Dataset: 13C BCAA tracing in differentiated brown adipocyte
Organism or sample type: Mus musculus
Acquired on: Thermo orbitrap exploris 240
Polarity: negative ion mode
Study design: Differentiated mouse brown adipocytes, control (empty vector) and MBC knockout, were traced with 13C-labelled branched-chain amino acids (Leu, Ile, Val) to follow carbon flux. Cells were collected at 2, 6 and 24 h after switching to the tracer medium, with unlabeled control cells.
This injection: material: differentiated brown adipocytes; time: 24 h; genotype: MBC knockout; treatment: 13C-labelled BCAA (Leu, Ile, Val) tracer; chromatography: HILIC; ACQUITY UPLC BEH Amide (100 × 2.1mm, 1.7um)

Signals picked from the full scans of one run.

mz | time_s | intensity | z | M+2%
246.0593 | 382 | 9.9e4 | - | -
197.0429 | 382 | 9.1e4 | - | -
88.0420 | 382 | 8.4e4 | - | -
114.9363 | 382 | 7.5e4 | - | -
313.9311 | 382 | 7.4e4 | - | -
112.0153 | 382 | 7.1e4 | - | -
330.0404 | 382 | 7.0e4 | - | -
302.9478 | 382 | 6.8e4 | - | -
158.0095 | 383 | 8.7e5 | - | -
185.0204 | 383 | 5.4e5 | - | -
115.0037 | 383 | 1.4e5 | - | -
114.0197 | 383 | 1.0e5 | - | -
434.9484 | 384 | 2.1e5 | - | -
352.9449 | 384 | 1.4e5 | - | -
101.9809 | 384 | 1.3e5 | - | -
130.0622 | 385 | 8.9e5 | - | -
450.9795 | 385 | 5.4e5 | - | -
516.9516 | 385 | 2.6e5 | - | -
294.0685 | 386 | 1.0e6 | - | -
334.0499 | 386 | 1.0e6 | - | -
416.0523 | 386 | 9.7e5 | - | -
171.0275 | 386 | 9.4e5 | - | -
498.0558 | 386 | 7.8e5 | - | -
252.0466 | 386 | 7.4e5 | - | -
540.0779 | 386 | 6.3e5 | - | -
532.9829 | 386 | 5.8e5 | - | -
587.4766 | 386 | 3.5e5 | - | -
606.9704 | 386 | 2.2e5 | - | -
124.0016 | 386 | 9.5e5 | - | -
844.9642 | 386 | 6.7e5 | - | -
545.9728 | 386 | 6.6e5 | - | -
696.9889 | 386 | 5.7e5 | - | -
803.9633 | 386 | 5.2e5 | 2 | -
780.5031 | 386 | 5.0e5 | 2 | -
580.0589 | 386 | 4.1e5 | - | -
860.9952 | 386 | 3.7e5 | - | -
884.9558 | 386 | 3.5e5 | - | -
82.0034 | 386 | 3.1e5 | - | -
688.9734 | 386 | 3.0e5 | - | -
565.9692 | 386 | 3.0e5 | - | -
856.9460 | 386 | 2.8e5 | - | -
320.9972 | 386 | 2.6e5 | - | -
331.0002 | 386 | 2.5e5 | - | -
658.9760 | 386 | 2.4e5 | - | -
155.0326 | 386 | 2.3e5 | - | -
182.0129 | 386 | 2.1e5 | - | -
253.0307 | 386 | 1.8e5 | - | -
553.0117 | 387 | 1.0e6 | - | -
791.9822 | 387 | 9.8e5 | - | -
604.0146 | 387 | 9.6e5 | - | -
850.0240 | 387 | 9.6e5 | 2 | -
832.9836 | 387 | 9.3e5 | 2 | -
739.5013 | 387 | 9.0e5 | 2 | -
619.0196 | 387 | 8.5e5 | - | -
594.9899 | 387 | 8.4e5 | - | -
575.4953 | 387 | 7.8e5 | - | -
203.0742 | 387 | 7.5e5 | - | -
873.9855 | 387 | 7.4e5 | - | -
727.5210 | 387 | 7.1e5 | - | -
635.9918 | 387 | 6.9e5 | - | -
821.5041 | 387 | 6.9e5 | 2 | -
751.4821 | 387 | 6.4e5 | - | -
203.0869 | 387 | 6.4e5 | - | -
669.4793 | 387 | 5.9e5 | - | -
885.9659 | 387 | 5.7e5 | - | -
79.4496 | 387 | 5.6e5 | - | -
778.9919 | 387 | 5.4e5 | - | -
635.0148 | 387 | 4.9e5 | - | -
701.0229 | 387 | 4.7e5 | - | -
76.2564 | 387 | 4.2e5 | - | -
792.4843 | 387 | 4.1e5 | - | -
674.0367 | 387 | 4.1e5 | - | -
729.9760 | 387 | 3.5e5 | - | -
96.7575 | 387 | 3.4e5 | - | -
73.0004 | 387 | 3.0e5 | - | -
335.0342 | 387 | 2.8e5 | - | -
595.4920 | 387 | 2.6e5 | - | -
673.0283 | 387 | 2.5e5 | - | -
127.9966 | 387 | 2.4e5 | - | -
763.4620 | 387 | 1.9e5 | - | -
642.9811 | 387 | 1.9e5 | - | -
546.4740 | 387 | 1.9e5 | - | -
116.9725 | 387 | 1.9e5 | - | -
485.0029 | 387 | 1.7e5 | - | -
616.4965 | 388 | 9.0e5 | 2 | -
762.9609 | 388 | 8.5e5 | - | -
553.9883 | 388 | 7.7e5 | 2 | -
628.4773 | 388 | 4.0e5 | - | -
721.9596 | 388 | 3.8e5 | 2 | -
845.4663 | 388 | 2.4e5 | - | -
413.0026 | 388 | 2.4e5 | - | -
248.9970 | 388 | 2.2e5 | - | -
636.4933 | 388 | 2.1e5 | - | -
201.0709 | 388 | 2.0e5 | - | -
822.9831 | 388 | 1.9e5 | - | -
676.9931 | 388 | 1.9e5 | - | -
560.9780 | 388 | 1.9e5 | - | -
478.9746 | 388 | 1.8e5 | - | -
97.0269 | 388 | 1.2e5 | - | -
586.9744 | 389 | 9.7e5 | - | -
179.0381 | 389 | 9.7e5 | - | -
680.9578 | 389 | 7.4e5 | - | -
614.9862 | 389 | 5.9e5 | - | -
143.9914 | 389 | 4.8e5 | - | -
647.9722 | 389 | 4.5e5 | - | -
119.0170 | 389 | 4.4e5 | - | -
512.9867 | 389 | 3.9e5 | - | -
639.9565 | 389 | 3.7e5 | - | -
504.9711 | 389 | 2.8e5 | - | -
802.9535 | 389 | 2.2e5 | - | -
740.9792 | 389 | 1.9e5 | - | -
700.9543 | 389 | 1.4e5 | - | -
122.0224 | 390 | 7.2e5 | - | -
134.0473 | 390 | 4.6e5 | - | -
368.9764 | 390 | 4.5e5 | - | -
222.0361 | 390 | 3.7e5 | - | -
524.9676 | 390 | 3.6e5 | - | -
598.9548 | 390 | 3.6e5 | - | -
468.0451 | 390 | 3.1e5 | - | -
386.0415 | 390 | 2.8e5 | - | -
165.0404 | 391 | 5.5e5 | - | -
516.9517 | 391 | 4.1e5 | 1 | -
142.9962 | 391 | 3.1e5 | - | -
158.0434 | 391 | 2.1e5 | - | -
72.0091 | 391 | 1.8e5 | - | -
528.9323 | 391 | 1.3e5 | - | -
704.9192 | 391 | 1.1e5 | - | -
569.9340 | 391 | 9.3e4 | - | -
282.1113 | 391 | 8.6e4 | - | -
112.9856 | 392 | 7.3e5 | - | -
286.9738 | 392 | 3.7e5 | - | -
204.9706 | 392 | 3.4e5 | - | -
622.9159 | 392 | 1.5e5 | - | -
540.9129 | 392 | 1.4e5 | - | -
100.9856 | 392 | 1.2e5 | - | -
270.9425 | 392 | 1.0e5 | - | -
487.9308 | 392 | 9.9e4 | - | -
454.9446 | 392 | 8.5e4 | - | -
507.9268 | 392 | 8.4e4 | - | -
589.9303 | 392 | 7.9e4 | - | -
646.8773 | 392 | 6.9e4 | - | -
262.0285 | 392 | 6.7e4 | - | -
434.9484 | 392 | 2.7e5 | - | -
521.1018 | 392 | 8.4e4 | - | -
165.0193 | 393 | 5.9e5 | 1 | -
352.9450 | 393 | 1.8e5 | - | -
556.9444 | 393 | 1.0e5 | - | -
286.0604 | 394 | 9.7e4 | - | -
74.0247 | 396 | 8.3e5 | - | -
265.0831 | 396 | 2.5e5 | - | -
101.9809 | 396 | 1.2e5 | - | -
305.0451 | 397 | 6.9e4 | - | -
172.9579 | 397 | 9.7e5 | - | -
203.0286 | 397 | 7.9e5 | 1 | -
156.0279 | 397 | 4.9e5 | - | -
292.0164 | 397 | 2.4e5 | - | -
143.9914 | 397 | 1.7e5 | - | -
309.0400 | 397 | 1.6e5 | 1 | -
193.0354 | 397 | 1.6e5 | - | -
120.0294 | 397 | 1.5e5 | - | -
159.0023 | 397 | 9.7e4 | - | -
105.0104 | 397 | 9.2e4 | - | -
173.9574 | 397 | 8.5e4 | - | -
296.0988 | 397 | 8.3e4 | - | -
150.0421 | 397 | 8.0e4 | - | -
138.0422 | 397 | 7.5e4 | - | -
114.0176 | 397 | 7.2e4 | - | -
163.0248 | 397 | 6.9e4 | - | -
172.9579 | 398 | 9.9e5 | - | -
116.9286 | 398 | 2.8e5 | - | -
196.9943 | 398 | 1.4e5 | - | -
232.9791 | 398 | 1.4e5 | - | -
154.9474 | 398 | 1.4e5 | - | -
236.9529 | 398 | 1.0e5 | - | -
247.9900 | 398 | 1.0e5 | - | -
126.9051 | 398 | 9.7e4 | - | -
232.9247 | 398 | 9.5e4 | - | -
246.0593 | 398 | 8.6e4 | - | -
195.9059 | 398 | 8.6e4 | - | -
521.1020 | 398 | 8.6e4 | 1 | -
398.1777 | 398 | 8.0e4 | - | -
145.0139 | 399 | 2.8e5 | - | -
395.1781 | 399 | 8.0e4 | - | -
101.0244 | 400 | 8.6e5 | - | -
302.0730 | 400 | 2.1e5 | - | -
194.9059 | 401 | 5.4e5 | - | -
235.9536 | 401 | 2.3e5 | - | -
170.0435 | 401 | 1.0e5 | - | -
131.0463 | 401 | 9.2e4 | - | -
272.8833 | 401 | 7.2e4 | - | -
102.0278 | 401 | 3.6e5 | - | -
248.9993 | 401 | 3.1e5 | 1 | 12
331.0026 | 401 | 1.4e5 | 1 | 10
288.9920 | 401 | 1.4e5 | 1 | -
413.0052 | 401 | 8.6e4 | - | -
370.9944 | 401 | 8.5e4 | - | -
315.0809 | 401 | 8.2e4 | - | -
73.0570 | 402 | 1.0e6 | 1 | -
115.0401 | 402 | 4.0e5 | - | -
166.9961 | 402 | 3.1e5 | 1 | 11
71.0502 | 402 | 1.0e5 | - | -
116.0434 | 402 | 7.5e4 | - | -
166.0622 | 403 | 2.2e5 | - | -
143.0350 | 403 | 8.9e4 | - | -
335.0670 | 403 | 7.5e4 | - | -
228.0643 | 404 | 1.4e5 | - | -
203.0562 | 404 | 9.0e4 | - | -
164.0387 | 405 | 3.1e5 | - | -
164.0556 | 405 | 7.5e4 | - | -
262.9552 | 405 | 6.8e4 | - | -
145.0603 | 406 | 4.6e5 | - | -
169.0730 | 406 | 7.5e4 | - | -
115.0033 | 406 | 2.3e5 | - | -
115.0311 | 406 | 8.7e4 | - | -
179.0381 | 407 | 1.4e5 | - | -
308.0989 | 407 | 1.1e5 | 1 | -
189.0881 | 407 | 7.1e4 | - | -
481.1640 | 408 | 1.1e6 | 1 | -
291.1312 | 408 | 1.0e6 | 1 | 27
127.0513 | 408 | 7.7e5 | 1 | 15
188.0565 | 408 | 5.6e5 | - | -
119.0350 | 408 | 4.8e5 | - | -
483.1707 | 408 | 4.4e5 | 1 | -
395.1157 | 408 | 4.1e5 | 1 | 28
649.2154 | 408 | 3.9e5 | - | -
190.0632 | 408 | 3.5e5 | - | -
128.0354 | 408 | 3.3e5 | - | -
161.0091 | 408 | 2.5e5 | - | -
335.0951 | 408 | 2.4e5 | 1 | -
651.2221 | 408 | 2.1e5 | - | -
563.1674 | 408 | 1.8e5 | 1 | -
146.0590 | 408 | 1.6e5 | - | -
329.0871 | 408 | 1.4e5 | - | -
503.1460 | 408 | 1.4e5 | - | -
125.0357 | 408 | 1.3e5 | - | -
203.0205 | 408 | 1.2e5 | - | -
317.1266 | 408 | 1.2e5 | - | -
337.1019 | 408 | 9.5e4 | - | -
109.0408 | 408 | 9.3e4 | - | -
565.1741 | 408 | 8.3e4 | - | -
398.0902 | 408 | 7.8e4 | - | -
314.1105 | 408 | 7.0e4 | - | -
112.9856 | 409 | 8.0e5 | - | -
117.0104 | 409 | 5.8e5 | - | -
319.0273 | 409 | 3.9e5 | 1 | 14
218.1502 | 409 | 3.3e5 | - | -
215.1401 | 409 | 2.2e5 | - | -
477.1191 | 409 | 1.8e5 | 1 | 22
417.0977 | 409 | 1.3e5 | 1 | -
115.0061 | 409 | 1.2e5 | - | -
202.0740 | 409 | 8.5e4 | - | -
357.0763 | 409 | 6.7e4 | 1 | -
74.0248 | 410 | 4.5e5 | - | -
167.0438 | 410 | 4.4e5 | 1 | -
249.0469 | 410 | 3.7e5 | 1 | 15
309.0682 | 410 | 3.4e5 | 1 | 13
101.0244 | 411 | 5.9e5 | - | -
272.0865 | 411 | 4.0e5 | 1 | 13
331.0501 | 411 | 1.7e5 | - | -
391.0707 | 411 | 1.3e5 | 1 | 20
289.0396 | 411 | 1.3e5 | 1 | -
286.1022 | 411 | 1.1e5 | - | -
105.0386 | 411 | 1.1e5 | - | -
371.0422 | 411 | 7.0e4 | - | -
189.0129 | 411 | 3.6e5 | - | -
154.0622 | 411 | 3.2e5 | - | -
278.0006 | 411 | 2.4e5 | - | -
186.0384 | 411 | 1.7e5 | - | -
203.0287 | 411 | 8.9e4 | - | -
231.0599 | 411 | 8.8e4 | - | -
413.0528 | 411 | 7.4e4 | - | -
131.0462 | 412 | 2.7e5 | - | -
197.0333 | 412 | 1.7e5 | - | -
299.0976 | 412 | 7.7e4 | - | -
218.0670 | 412 | 7.7e4 | - | -
216.0238 | 412 | 7.7e4 | - | -
182.9969 | 413 | 4.0e5 | - | -
145.0507 | 413 | 1.7e5 | 1 | -
213.0493 | 413 | 7.6e4 | - | -
117.0194 | 415 | 8.6e5 | - | -
103.0311 | 415 | 7.5e5 | - | -
295.0429 | 415 | 3.2e5 | 1 | 8
205.0094 | 415 | 1.4e5 | 1 | -
139.0377 | 415 | 1.2e5 | - | -
317.0249 | 415 | 8.8e4 | - | -
245.0020 | 415 | 8.3e4 | 1 | -
247.0677 | 415 | 7.7e4 | - | -
142.0122 | 415 | 7.4e4 | - | -
214.0487 | 416 | 7.8e4 | - | -
146.9660 | 417 | 7.2e5 | - | -
120.0294 | 417 | 1.1e5 | 1 | -
286.9739 | 417 | 7.8e4 | - | -
172.9579 | 418 | 5.7e5 | - | -
154.0622 | 418 | 4.7e5 | - | -
73.0295 | 418 | 4.5e5 | 1 | 4
131.0350 | 418 | 3.1e5 | - | -
179.0381 | 418 | 1.5e5 | - | -
99.0087 | 418 | 8.1e4 | - | -
171.0063 | 420 | 1.6e5 | - | -
420.1015 | 420 | 1.1e5 | - | -
402.1644 | 420 | 1.0e5 | - | -
487.1781 | 420 | 1.0e5 | - | -
324.0510 | 420 | 9.5e4 | - | -
318.0960 | 420 | 7.2e4 | - | -
242.0800 | 421 | 9.5e5 | 1 | -
330.0768 | 421 | 6.9e5 | 1 | 11
188.0565 | 421 | 4.9e5 | 1 | 21
253.0096 | 421 | 4.3e5 | - | -
398.1193 | 421 | 3.9e5 | - | -
480.1228 | 421 | 1.6e5 | - | -
302.1012 | 421 | 1.6e5 | - | -
400.0987 | 421 | 1.4e5 | 1 | -
338.0989 | 421 | 1.4e5 | - | -
319.0914 | 421 | 1.1e5 | - | -
274.9916 | 421 | 8.8e4 | - | -
504.0842 | 421 | 8.1e4 | - | -
317.0022 | 421 | 7.9e4 | - | -
336.0510 | 421 | 6.8e4 | - | -
193.0354 | 421 | 9.9e5 | 1 | -
172.9579 | 421 | 6.6e5 | - | -
147.0296 | 421 | 5.7e5 | - | -
196.9943 | 421 | 1.1e5 | - | -
154.9474 | 421 | 9.3e4 | - | -
235.9536 | 422 | 2.7e5 | - | -
232.9791 | 422 | 8.4e4 | - | -
313.9312 | 422 | 7.8e4 | - | -
318.0766 | 424 | 8.5e5 | - | -
223.0200 | 424 | 6.6e5 | - | -
404.1043 | 424 | 2.4e5 | - | -
340.0579 | 424 | 2.2e5 | - | -
103.0401 | 424 | 2.1e5 | - | -
152.0645 | 424 | 1.8e5 | - | -
85.0295 | 424 | 1.8e5 | - | -
169.0118 | 424 | 1.6e5 | - | -
135.9806 | 424 | 1.4e5 | - | -
155.0018 | 425 | 9.0e5 | - | -
251.0149 | 425 | 3.2e5 | - | -
147.0686 | 425 | 2.5e5 | - | -
173.0932 | 425 | 2.3e5 | - | -
131.0463 | 425 | 2.1e5 | - | -
282.0335 | 425 | 1.7e5 | - | -
406.1286 | 425 | 1.7e5 | - | -
333.0183 | 425 | 1.5e5 | - | -
162.9824 | 425 | 1.5e5 | - | -
345.0152 | 425 | 1.5e5 | - | -
236.0775 | 425 | 1.3e5 | - | -
447.0346 | 425 | 1.2e5 | - | -
410.9869 | 425 | 1.1e5 | - | -
184.0285 | 425 | 9.6e4 | - | -
260.9804 | 425 | 8.9e4 | - | -
153.0667 | 425 | 6.8e4 | - | -
222.0620 | 426 | 1.0e6 | - | -
195.0511 | 426 | 1.0e6 | 1 | -
298.1145 | 426 | 9.5e5 | 1 | -
366.1085 | 426 | 9.3e5 | - | -
284.0988 | 426 | 9.1e5 | - | -
547.1684 | 426 | 9.0e5 | 1 | -
283.0298 | 426 | 6.6e5 | - | -
217.0030 | 426 | 6.4e5 | - | -
341.1084 | 426 | 6.2e5 | 1 | -
200.0330 | 426 | 6.1e5 | - | -
87.0087 | 426 | 5.8e5 | - | -
201.0255 | 426 | 4.9e5 | - | -
104.0353 | 426 | 4.4e5 | - | -
305.0232 | 426 | 4.2e5 | - | -
246.9813 | 426 | 3.3e5 | - | -
261.0592 | 426 | 3.1e5 | - | -
177.0405 | 426 | 3.1e5 | - | -
401.1297 | 426 | 3.0e5 | - | -
263.0125 | 426 | 2.8e5 | - | -
203.0871 | 426 | 2.7e5 | - | -
334.1259 | 426 | 2.6e5 | - | -
365.0316 | 426 | 2.5e5 | - | -
299.0063 | 426 | 2.5e5 | - | -
146.0653 | 426 | 2.5e5 | - | -
463.0931 | 426 | 2.4e5 | - | -
321.0805 | 426 | 2.3e5 | - | -
343.0618 | 426 | 2.3e5 | - | -
328.9844 | 426 | 2.0e5 | - | -
159.0299 | 426 | 2.0e5 | - | -
99.0087 | 426 | 1.9e5 | - | -
311.1098 | 426 | 1.9e5 | - | -
221.0667 | 426 | 1.7e5 | - | -
377.0852 | 426 | 1.6e5 | - | -
381.0088 | 426 | 1.5e5 | - | -
201.0709 | 426 | 1.3e5 | - | -
387.0257 | 426 | 1.2e5 | - | -
165.0404 | 426 | 1.1e5 | - | -
344.1016 | 426 | 1.0e5 | - | -
324.0509 | 426 | 9.8e4 | - | -
331.0447 | 426 | 9.5e4 | - | -
423.1117 | 426 | 8.9e4 | - | -
164.0387 | 426 | 8.4e4 | - | -
175.0247 | 426 | 8.0e4 | - | -
281.0878 | 426 | 7.6e4 | - | -
463.0120 | 426 | 6.7e4 | - | -
556.1650 | 426 | 7.1e5 | - | -
203.0863 | 426 | 2.8e5 | - | -
203.0743 | 426 | 2.7e5 | - | -
269.0880 | 426 | 2.2e5 | - | -
